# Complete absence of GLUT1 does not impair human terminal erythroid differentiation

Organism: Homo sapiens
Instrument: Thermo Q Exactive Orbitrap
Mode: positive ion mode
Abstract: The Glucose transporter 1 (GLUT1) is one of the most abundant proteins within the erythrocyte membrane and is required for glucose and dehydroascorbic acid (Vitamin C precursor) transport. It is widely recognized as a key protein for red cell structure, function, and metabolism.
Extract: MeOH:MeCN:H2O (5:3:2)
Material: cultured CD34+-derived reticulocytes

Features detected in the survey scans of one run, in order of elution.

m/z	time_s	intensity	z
744.588	209	6.1e3	-
86.080	210	2.5e4	-
105.045	210	1.6e4	-
441.355	210	1.5e4	-
254.157	210	1.1e4	-
103.087	210	1.1e4	-
654.515	210	8.8e3	-
257.168	210	7.1e3	-
140.903	210	6.8e3	-
814.531	210	6.7e3	-
195.088	210	6.0e3	-
794.566	210	2.2e4	-
439.341	210	1.1e4	-
398.340	210	8.0e3	-
809.648	210	6.9e3	-
730.572	210	6.2e3	-
484.399	211	3.3e4	-
461.323	211	2.8e4	-
312.326	211	2.2e4	-
82.043	211	8.9e3	-
133.063	211	8.3e3	-
397.328	212	1.3e4	-
193.131	212	5.8e3	-
84.056	212	3.6e4	-
383.330	213	7.1e3	-
126.066	213	1.7e4	-
215.089	213	1.0e4	-
118.050	213	7.1e3	-
137.071	213	7.0e3	-
527.392	214	2.1e4	-
669.598	215	6.3e3	-
483.365	215	3.5e4	-
387.325	215	3.3e4	-
522.355	215	9.8e3	-
816.548	215	6.9e3	-
261.088	215	6.7e3	-
115.574	215	6.5e3	-
220.119	215	6.3e3	-
803.542	216	2.4e5	1
429.240	216	1.4e5	1
279.159	216	7.0e4	1
167.034	216	2.5e4	-
471.224	216	1.9e4	-
531.390	216	1.8e4	-
190.050	216	1.4e4	-
481.253	216	1.4e4	-
820.520	216	1.1e4	-
454.292	216	1.0e4	-
301.141	216	9.1e3	-
132.102	216	6.2e3	-
439.339	216	2.7e4	-
71.086	216	1.9e4	-
464.373	216	9.3e3	-
109.040	216	6.4e3	-
401.341	217	1.4e4	-
340.357	217	8.0e3	-
371.315	217	3.4e4	1
416.373	217	3.2e4	1
324.326	217	1.5e4	-
366.373	217	1.4e4	-
849.539	217	6.1e3	-
393.297	218	1.3e5	1
518.375	218	2.3e4	1
495.299	218	2.1e4	-
473.317	218	1.8e4	-
103.087	218	9.1e3	-
142.061	218	8.7e3	-
73.077	218	8.2e3	-
840.522	219	1.3e4	-
157.083	219	1.1e4	-
312.326	219	7.9e3	-
185.061	219	7.9e3	-
204.088	219	7.2e3	-
771.571	219	8.4e3	-
132.056	219	5.9e3	-
878.281	220	1.1e4	-
213.110	221	1.3e5	1
604.541	221	3.2e4	1
233.115	221	2.7e4	-
471.344	221	2.2e4	-
850.250	221	2.2e4	1
449.362	221	2.0e4	-
494.420	221	1.3e4	-
855.205	221	9.6e3	-
257.136	221	9.4e3	-
206.067	221	8.6e3	-
839.511	221	7.7e3	-
791.573	221	6.7e3	-
835.601	221	6.7e3	-
473.344	221	6.1e3	-
836.615	221	6.1e3	-
385.346	221	2.8e5	1
581.465	221	1.0e5	1
559.483	221	5.9e4	1
383.330	221	3.9e4	1
426.372	221	3.4e4	1
145.101	221	1.6e4	-
133.101	221	1.5e4	-
159.117	221	8.9e3	-
243.135	221	6.3e3	-
782.060	221	5.9e3	-
717.636	222	7.1e3	-
156.077	222	9.2e3	-
98.080	222	7.0e3	-
113.071	223	2.7e5	-
467.101	223	2.0e5	1
135.003	223	2.2e4	-
127.087	223	2.0e4	-
427.281	223	1.8e4	-
141.102	223	1.8e4	-
147.066	223	1.6e4	-
315.167	223	1.1e4	-
501.354	223	9.3e3	-
330.203	223	1.3e5	1
118.123	223	1.2e5	-
184.058	223	1.1e5	-
130.159	223	1.0e5	-
82.946	223	8.8e4	-
88.113	223	8.4e4	-
462.146	223	7.9e4	1
116.144	223	5.2e4	-
962.670	223	5.0e4	1
115.123	223	4.2e4	-
105.954	223	4.1e4	-
178.122	223	3.9e4	-
190.902	223	3.6e4	-
133.960	223	3.5e4	-
258.146	223	3.1e4	-
352.897	223	2.9e4	-
204.098	223	2.8e4	-
180.102	223	2.6e4	-
141.066	223	2.4e4	-
206.894	223	2.4e4	-
415.174	223	2.1e4	-
112.112	223	2.1e4	-
90.092	223	2.0e4	-
155.154	223	2.0e4	-
182.190	223	2.0e4	-
225.135	223	1.9e4	-
208.891	223	1.9e4	-
385.178	223	1.9e4	-
148.935	223	1.8e4	-
213.087	223	1.7e4	-
318.167	223	1.6e4	-
125.084	223	1.6e4	-
483.075	223	1.5e4	-
199.094	223	1.5e4	-
276.119	223	1.5e4	-
116.082	223	1.2e4	-
447.116	223	1.2e4	-
144.138	223	1.1e4	-
138.906	223	9.4e3	-
165.113	224	2.8e5	1
69.046	224	2.5e5	1
80.949	224	2.4e5	-
955.568	224	2.3e5	1
128.143	224	2.2e5	-
216.923	224	2.1e5	-
934.639	224	1.6e5	1
353.219	224	1.4e5	-
171.185	224	1.1e5	1
121.966	224	1.1e5	-
184.889	224	9.9e4	-
206.140	224	8.9e4	-
289.177	224	7.5e4	1
242.925	224	7.4e4	-
218.920	224	7.0e4	-
131.962	224	6.7e4	-
148.087	224	6.6e4	-
162.907	224	6.2e4	-
150.128	224	4.9e4	-
362.926	224	4.8e4	-
107.967	224	4.6e4	-
88.076	224	4.5e4	-
116.107	224	4.1e4	-
248.163	224	4.0e4	-
252.876	224	4.0e4	-
194.117	224	3.9e4	-
122.097	224	3.7e4	-
213.142	224	3.7e4	-
430.913	224	3.6e4	-
139.123	224	2.9e4	-
86.097	224	2.7e4	-
106.951	224	2.6e4	-
420.884	224	2.4e4	-
167.154	224	2.4e4	-
242.847	224	2.1e4	-
136.112	224	2.1e4	-
294.938	224	2.0e4	-
143.154	224	1.9e4	-
243.941	224	1.8e4	-
141.138	224	1.8e4	-
146.154	224	1.7e4	-
174.938	224	1.6e4	-
320.863	224	1.5e4	-
172.094	224	1.5e4	-
794.507	224	1.3e4	-
117.139	224	2.8e5	-
312.193	224	1.7e5	-
189.113	224	1.4e5	-
166.097	224	7.2e4	-
288.193	224	6.5e4	-
271.166	224	6.3e4	-
207.124	224	5.3e4	-
125.071	224	5.2e4	-
96.922	224	3.5e4	-
232.896	224	3.4e4	-
702.212	224	3.4e4	-
201.232	224	3.1e4	-
848.536	224	3.1e4	1
850.553	224	2.9e4	1
488.310	224	2.8e4	-
295.166	224	2.7e4	-
703.213	224	2.6e4	-
125.082	224	2.3e4	-
226.216	224	2.1e4	-
132.102	224	1.5e4	-
800.551	224	1.4e4	1
832.582	225	7.3e4	1
725.556	225	6.9e4	1
249.915	225	5.4e4	-
445.119	225	5.2e4	1
840.571	225	3.6e4	-
798.538	225	2.8e4	-
94.545	225	1.5e5	-
810.599	225	1.9e5	1
786.599	225	1.5e5	1
487.270	225	7.3e4	-
795.607	225	4.8e4	-
74.531	226	3.0e5	-
74.033	226	2.8e5	-
103.051	226	1.6e5	-
169.046	226	1.6e5	-
182.022	226	1.5e5	-
407.746	226	1.5e5	-
83.537	226	1.4e5	-
337.167	226	1.3e5	-
322.887	226	1.2e5	-
128.019	226	1.2e5	-
675.542	226	1.2e5	-
133.033	226	1.2e5	-
734.568	226	1.1e5	-
83.038	226	1.1e5	-
466.329	226	1.1e5	-
295.881	226	1.1e5	-
435.305	226	1.0e5	-
401.761	226	9.9e4	-
153.033	226	9.2e4	-
163.965	226	7.8e4	-
184.018	226	7.2e4	-
95.546	226	6.8e4	-
330.915	226	3.0e5	-
334.911	226	2.6e5	-
703.574	226	2.5e5	1
162.994	226	2.4e5	-
166.988	226	2.4e5	-
84.995	226	2.4e5	-
202.996	226	2.4e5	-
118.028	226	2.3e5	-
228.007	226	2.1e5	-
144.957	226	2.1e5	-
157.994	226	1.8e5	-
133.530	226	1.8e5	-
147.952	226	1.7e5	-
99.970	226	1.7e5	-
324.883	226	1.6e5	-
164.067	226	1.5e5	-
382.271	226	1.5e5	-
82.015	226	1.5e5	-
102.509	226	1.5e5	-
102.955	226	1.4e5	-
74.034	226	1.4e5	-
386.748	226	1.2e5	-
204.020	226	1.2e5	-
114.980	226	1.2e5	-
224.988	226	1.1e5	-
142.980	226	1.1e5	-
144.988	226	1.1e5	-
354.931	226	1.0e5	-
127.975	226	1.0e5	-
273.916	226	9.7e4	-
281.861	226	9.1e4	-
315.929	226	8.8e4	-
283.856	226	8.7e4	-
171.984	226	8.6e4	-
380.209	226	8.1e4	-
255.939	226	8.0e4	-
326.879	226	8.0e4	-
168.987	226	7.9e4	-
184.002	226	7.8e4	-
506.360	226	7.3e4	-
339.182	226	7.3e4	-
274.902	226	7.1e4	-
102.533	226	7.0e4	-
137.998	226	6.6e4	-
213.010	226	6.6e4	-
94.547	226	2.8e5	-
140.975	226	2.7e5	-
101.012	226	2.6e5	-
84.960	226	2.4e5	-
184.073	226	1.9e5	-
115.574	226	1.8e5	-
161.969	226	1.6e5	-
114.957	226	1.5e5	-
121.967	226	1.4e5	-
128.958	226	1.2e5	-
190.978	226	1.0e5	-
779.426	226	1.0e5	-
187.981	226	9.0e4	-
130.960	226	8.5e4	-
70.494	226	8.1e4	-
83.518	226	8.1e4	-
398.761	226	7.8e4	-
267.268	226	7.0e4	-
116.952	226	5.9e4	-
135.926	227	3.0e5	-
400.764	227	2.9e5	2
118.968	227	2.0e5	-
276.633	227	1.1e5	-
74.938	227	9.3e4	-
97.992	227	8.7e4	-
112.517	227	2.9e5	-
298.144	227	2.5e5	2
343.285	227	1.9e5	2
267.647	227	1.6e5	-
92.004	227	1.5e5	-
71.991	227	1.4e5	-
101.010	227	1.3e5	-
180.006	227	1.0e5	-
104.031	227	9.9e4	-
114.519	227	9.7e4	-
518.321	227	9.5e4	-
191.014	227	9.2e4	-
133.033	227	9.1e4	-
82.020	227	6.8e4	-
159.986	227	6.3e4	-
402.263	227	6.2e4	-
271.894	227	5.4e4	-
116.962	227	2.5e5	-
217.979	227	2.2e5	-
317.660	227	2.2e5	-
178.006	227	1.7e5	-
203.022	227	1.3e5	-
166.999	227	1.2e5	-
147.993	227	1.2e5	-
198.017	227	1.0e5	-
280.171	227	9.8e4	-
171.959	227	9.5e4	-
131.022	227	8.5e4	-
318.657	227	8.4e4	-
97.954	227	6.1e4	-
82.023	228	2.8e5	-
157.988	228	2.1e5	-
135.927	228	1.9e5	-
137.923	228	1.6e5	-
271.916	228	1.4e5	-
151.980	228	1.4e5	-
275.633	228	1.2e5	-
400.265	228	9.8e4	-
172.991	228	9.3e4	-
97.933	228	9.0e4	-
385.748	228	8.9e4	-
219.976	228	8.9e4	-
151.986	228	7.8e4	-
162.983	228	6.9e4	-
116.524	228	2.8e5	-
166.954	228	1.2e5	-
164.991	228	1.1e5	-
120.969	228	1.1e5	-
175.954	228	1.0e5	-
93.006	228	9.9e4	-
308.091	228	7.4e4	-
312.854	228	7.1e4	-
67.936	228	6.2e4	-
196.993	228	6.1e4	-
101.965	228	5.9e4	-
161.995	228	2.9e5	-
289.641	228	1.2e5	-
108.523	228	9.5e4	-
115.016	228	6.0e4	-
179.985	229	1.3e5	-
341.923	229	5.4e4	-
406.748	229	2.1e5	2
206.021	229	1.2e5	-
322.883	229	1.1e5	-
89.003	229	8.9e4	-
445.119	229	5.8e4	-
522.355	229	2.4e5	1
399.763	229	1.9e5	-
407.756	229	1.8e5	2
288.640	229	1.6e5	-
313.928	229	4.4e4	-
281.856	230	8.7e4	-
378.240	230	4.8e4	-
190.967	230	2.2e5	-
227.982	230	9.7e4	-
160.949	230	2.5e5	-
119.957	230	2.1e5	-
286.906	230	2.0e5	-
153.982	230	1.8e5	-
